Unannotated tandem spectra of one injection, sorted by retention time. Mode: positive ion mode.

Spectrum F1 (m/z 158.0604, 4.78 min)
97.102 [14] 102.055 [20] 135.970 [15] 154.940 [11] 158.061 [100]

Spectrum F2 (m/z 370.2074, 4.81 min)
99.042 [4] 132.099 [8] 166.121 [4] 183.154 [7] 188.045 [7] 205.076 [7] 206.052 [8] 211.143 [3] 212.156 [3] 217.067 [4] 229.155 [100] 230.156 [13] 231.126 [11] 273.133 [41] 274.137 [9] 301.129 [27] 302.116 [3] 310.098 [3]

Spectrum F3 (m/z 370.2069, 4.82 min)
124.086 [9] 132.105 [10] 163.055 [5] 163.145 [8] 183.115 [8] 183.148 [13] 184.152 [15] 200.122 [5] 211.113 [8] 211.139 [10] 217.041 [8] 229.108 [16] 229.153 [100] 230.160 [10] 231.084 [7] 231.114 [12] 250.144 [10] 251.218 [6] 256.150 [10] 257.066 [8] 258.073 [6] 269.949 [6] 273.133 [51] 274.088 [6] 275.087 [7] 278.053 [8] 279.192 [9] 288.863 [11] 301.095 [7] 301.129 [33] 302.134 [8] 328.050 [9] 328.192 [7] 336.794 [8] 345.109 [6] 346.069 [6]

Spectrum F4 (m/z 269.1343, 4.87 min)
114.999 [11] 115.052 [8] 177.137 [4] 211.088 [5] 211.117 [6] 234.181 [6] 265.285 [8] 269.137 [100]

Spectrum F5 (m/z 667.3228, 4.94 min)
167.055 [5] 185.067 [3] 213.064 [6] 264.110 [41] 265.106 [7] 292.106 [100] 293.109 [17]

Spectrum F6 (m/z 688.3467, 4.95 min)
116.070 [6] 183.149 [34] 211.117 [7] 211.144 [26] 212.156 [4] 229.151 [4] 250.057 [18] 251.067 [5] 268.020 [3] 268.073 [30] 269.075 [5] 279.081 [3] 326.210 [100] 327.208 [16] 335.150 [46] 336.156 [9] 363.144 [37] 364.144 [12] 460.193 [26] 461.198 [5] 545.291 [7] 573.204 [4] 573.281 [33] 574.289 [20] 688.349 [28]

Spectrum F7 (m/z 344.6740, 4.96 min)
112.086 [6] 116.001 [3] 116.070 [100] 154.153 [6] 175.110 [9] 178.917 [8] 183.150 [5] 214.013 [8] 215.137 [5] 222.057 [3] 227.077 [6] 229.149 [9] 230.109 [5] 250.067 [13] 259.895 [10] 268.072 [40] 269.077 [4] 270.089 [4] 293.102 [11] 303.131 [5] 321.074 [6] 335.100 [6] 335.153 [78] 336.114 [9] 336.147 [19] 337.151 [8] 343.126 [6]

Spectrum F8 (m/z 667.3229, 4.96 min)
213.066 [4] 215.145 [3] 264.114 [48] 265.114 [16] 292.105 [100] 293.111 [14] 667.325 [4]

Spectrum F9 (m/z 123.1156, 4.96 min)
95.087 [18] 99.949 [21] 123.115 [100]

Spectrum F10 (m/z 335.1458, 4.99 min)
137.092 [20] 164.996 [14] 165.030 [12] 182.045 [13] 182.081 [100] 189.111 [16] 251.115 [16] 264.132 [14] 275.113 [15] 280.169 [11] 286.119 [13] 287.880 [12] 290.222 [4] 311.020 [9] 311.081 [26] 332.189 [14] 333.061 [15]

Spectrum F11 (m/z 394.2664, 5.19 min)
171.101 [5] 198.083 [11] 233.116 [6] 244.134 [2] 248.934 [7] 274.124 [5] 319.198 [4] 327.179 [5] 334.240 [6] 341.245 [7] 343.141 [5] 351.266 [3] 369.110 [6] 377.237 [18] 378.250 [4] 379.307 [3] 394.261 [100]

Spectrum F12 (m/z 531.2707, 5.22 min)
118.084 [5] 119.084 [100] 120.090 [11] 129.053 [6] 133.061 [13] 135.081 [3] 158.110 [4] 171.083 [3] 171.112 [5] 229.159 [7] 235.145 [7] 261.111 [5] 263.125 [21] 264.131 [8] 307.122 [4] 397.204 [8] 398.193 [4] 411.166 [4] 415.208 [5] 531.272 [20]

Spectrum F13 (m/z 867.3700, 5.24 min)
159.089 [8] 211.130 [7] 288.066 [8] 321.117 [8] 342.130 [3] 344.887 [7] 345.201 [5] 346.177 [6] 397.148 [8] 400.805 [3] 427.252 [6] 437.185 [6] 438.209 [4] 450.493 [6] 453.046 [6] 453.164 [100] 454.178 [35] 455.076 [5] 455.162 [23] 456.077 [5] 512.276 [8] 551.091 [4] 560.983 [7] 583.342 [9] 585.040 [7] 598.305 [5] 606.315 [8] 607.870 [5] 614.748 [6] 617.102 [11] 635.033 [7] 655.367 [4] 672.056 [3] 687.402 [7] 786.222 [6] 789.016 [3]

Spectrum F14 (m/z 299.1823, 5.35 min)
95.082 [21] 165.079 [20] 253.161 [22] 254.161 [14] 258.254 [22] 262.120 [6] 279.238 [12] 281.247 [13] 297.358 [5] 299.181 [100]

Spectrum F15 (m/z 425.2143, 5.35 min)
167.065 [6] 185.069 [21] 191.105 [9] 195.000 [15] 196.049 [13] 219.115 [12] 224.069 [22] 235.085 [12] 266.128 [92] 280.145 [100] 281.145 [15] 294.124 [21] 295.111 [7] 296.120 [12] 308.146 [39] 309.118 [14] 331.220 [13] 338.200 [11] 363.034 [8] 384.687 [15] 389.225 [12] 407.180 [15] 411.282 [14] 419.980 [10] 423.205 [11] 423.315 [5] 425.212 [47]

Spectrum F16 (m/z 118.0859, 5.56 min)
89.058 [12] 118.084 [100]

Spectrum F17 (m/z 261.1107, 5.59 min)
97.102 [14] 163.077 [22] 163.114 [14] 219.094 [18] 237.096 [18] 237.941 [11] 261.114 [100]

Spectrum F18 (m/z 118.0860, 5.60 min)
91.053 [12] 118.083 [100]

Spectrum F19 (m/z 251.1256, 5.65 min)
96.002 [20] 193.067 [20] 251.129 [100]

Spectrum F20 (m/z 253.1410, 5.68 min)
97.064 [14] 111.120 [9] 123.043 [13] 165.054 [25] 188.153 [4] 211.145 [15] 221.066 [9] 237.155 [15] 237.242 [15] 253.138 [100]

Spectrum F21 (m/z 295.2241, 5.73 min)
95.049 [11] 163.055 [8] 165.030 [9] 165.052 [31] 175.110 [9] 179.099 [9] 183.071 [8] 193.045 [9] 193.119 [8] 194.125 [11] 221.065 [13] 221.115 [100] 222.125 [21] 237.222 [6] 275.158 [7] 275.967 [3] 276.192 [5] 277.149 [16] 277.177 [84] 277.234 [14] 277.258 [7] 278.038 [4] 278.155 [5] 279.213 [8]

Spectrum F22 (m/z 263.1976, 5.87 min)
164.929 [100] 194.778 [23]

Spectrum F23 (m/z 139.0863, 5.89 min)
98.958 [9] 121.063 [11] 139.083 [100]

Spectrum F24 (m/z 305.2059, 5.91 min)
171.099 [7] 184.986 [15] 212.237 [9] 305.210 [100]

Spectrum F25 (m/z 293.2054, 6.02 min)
123.035 [10] 172.082 [10] 189.162 [9] 203.106 [11] 227.930 [6] 233.129 [10] 236.941 [4] 245.129 [6] 257.014 [10] 276.168 [10] 293.202 [100]

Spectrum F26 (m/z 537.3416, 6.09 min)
164.928 [11] 215.093 [11] 271.146 [8] 287.166 [9] 367.180 [8] 439.265 [16] 513.165 [9] 537.345 [100]

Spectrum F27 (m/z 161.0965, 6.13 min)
161.044 [16] 161.094 [100]

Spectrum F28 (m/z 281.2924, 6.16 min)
125.094 [11] 265.210 [15] 281.296 [100]

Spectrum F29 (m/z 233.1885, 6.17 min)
107.037 [35] 107.051 [22] 108.048 [17] 124.037 [23] 135.054 [32] 135.079 [100] 163.114 [23] 163.839 [7] 215.090 [17]

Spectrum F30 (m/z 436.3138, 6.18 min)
107.971 [71] 182.028 [57] 198.081 [100] 228.826 [75] 269.043 [51] 318.939 [35] 320.214 [86] 348.974 [90] 369.196 [22] 393.309 [42] 401.231 [55] 419.297 [42] 420.281 [41] 431.687 [28]

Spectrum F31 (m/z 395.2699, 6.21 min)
206.062 [6] 353.273 [6] 393.189 [4] 393.248 [4] 395.274 [100]

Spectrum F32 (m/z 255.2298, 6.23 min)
95.088 [12] 109.069 [11] 163.041 [10] 195.110 [15] 197.114 [14] 213.185 [8] 213.948 [14] 215.206 [6] 219.215 [9] 228.108 [10] 237.101 [8] 237.213 [7] 255.231 [100]

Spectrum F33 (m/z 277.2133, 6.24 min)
163.084 [3] 173.152 [10] 180.084 [11] 213.096 [10] 219.115 [10] 221.124 [7] 222.119 [13] 235.169 [6] 243.197 [8] 251.200 [8] 277.215 [100]

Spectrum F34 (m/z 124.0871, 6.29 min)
84.958 [11] 124.087 [100]

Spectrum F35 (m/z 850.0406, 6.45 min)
213.092 [27] 223.992 [19] 244.108 [24] 256.962 [29] 287.959 [17] 320.916 [20] 326.785 [9] 350.296 [20] 377.078 [27] 384.292 [8] 395.194 [10] 411.933 [14] 415.206 [15] 432.692 [17] 448.275 [15] 455.135 [17] 503.009 [9] 518.803 [15] 522.079 [18] 526.670 [35] 554.354 [20] 563.962 [25] 655.056 [5] 675.967 [12] 697.643 [17] 730.452 [9] 750.416 [21] 763.298 [6] 807.740 [24] 807.912 [8] 808.008 [100] 809.027 [15] 811.352 [15] 848.117 [14]

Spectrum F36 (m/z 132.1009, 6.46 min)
86.067 [12] 86.097 [42] 87.101 [13] 121.966 [11] 132.100 [100]

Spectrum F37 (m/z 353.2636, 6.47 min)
142.948 [20] 166.099 [26] 179.146 [24] 180.037 [13] 227.128 [15] 265.245 [16] 315.185 [23] 323.852 [14] 331.213 [27] 331.312 [18] 351.250 [11] 353.267 [100]

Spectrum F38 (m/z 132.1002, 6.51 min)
86.096 [37] 132.102 [100]

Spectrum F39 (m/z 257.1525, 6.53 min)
83.082 [14] 86.096 [14] 166.980 [19] 197.125 [10] 252.059 [10] 257.152 [100]

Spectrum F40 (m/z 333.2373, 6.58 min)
91.056 [29] 138.912 [11] 243.112 [18] 275.057 [12] 317.177 [11] 331.214 [7] 331.275 [11] 333.232 [100]

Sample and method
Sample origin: Staphylococcus epidermidis
Acquired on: maXis
Preparation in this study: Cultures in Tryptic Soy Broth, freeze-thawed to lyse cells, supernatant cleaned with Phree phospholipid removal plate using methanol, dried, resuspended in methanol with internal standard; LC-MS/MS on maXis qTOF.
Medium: Tryptic Soy Broth
Setting: healthy human skin isolate
Material: bacterial culture supernatant extract
Extract: methanol
Title: Staphylococcus healthy skin isolates
